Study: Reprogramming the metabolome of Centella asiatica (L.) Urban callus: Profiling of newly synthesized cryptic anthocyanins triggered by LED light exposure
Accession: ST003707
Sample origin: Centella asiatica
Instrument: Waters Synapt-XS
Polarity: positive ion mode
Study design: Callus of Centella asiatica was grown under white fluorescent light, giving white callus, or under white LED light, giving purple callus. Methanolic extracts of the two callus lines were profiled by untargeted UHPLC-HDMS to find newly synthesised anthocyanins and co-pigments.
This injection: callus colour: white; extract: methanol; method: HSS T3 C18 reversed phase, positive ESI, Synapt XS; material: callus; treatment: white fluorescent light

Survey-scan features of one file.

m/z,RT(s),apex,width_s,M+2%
579.176,508,2.6e2,2,-
357.725,508,3.4e2,3,-
271.088,508,2.2e2,2,-
177.071,509,2.8e2,7,-
287.082,509,2.7e2,4,-
398.230,509,2.4e2,3,-
406.151,509,5.8e2,3,-
682.265,509,3.9e2,4,-
319.108,509,3.8e2,2,-
517.177,509,2.2e2,3,-
346.177,509,2.1e2,3,-
727.238,509,8.0e2,2,-
389.081,509,7.8e2,4,-
280.121,509,2.3e2,8,-
279.194,510,7.0e2,2,-
607.196,510,2.3e2,3,-
728.251,510,3.0e2,3,-
728.231,510,2.9e2,2,-
467.158,510,5.9e2,3,-
181.149,510,5.2e2,3,-
398.213,510,3.3e2,3,-
227.158,510,4.7e2,2,-
403.154,511,3.5e2,3,-
409.141,511,2.2e2,3,-
287.078,511,3.1e2,2,-
527.221,511,2.7e2,4,-
354.323,511,2.4e2,2,-
312.182,512,2.7e2,3,-
822.268,512,2.6e2,3,29
398.222,512,3.1e2,2,-
465.294,512,2.9e2,3,-
471.189,512,2.8e2,3,-
314.238,512,2.5e2,1,-
194.133,512,2.1e2,1,-
673.288,512,4.4e2,1,-
383.166,512,2.2e2,2,-
163.091,513,3.4e2,3,-
415.165,513,3.0e2,1,-
200.003,513,2.6e2,2,-
411.163,513,2.6e2,1,-
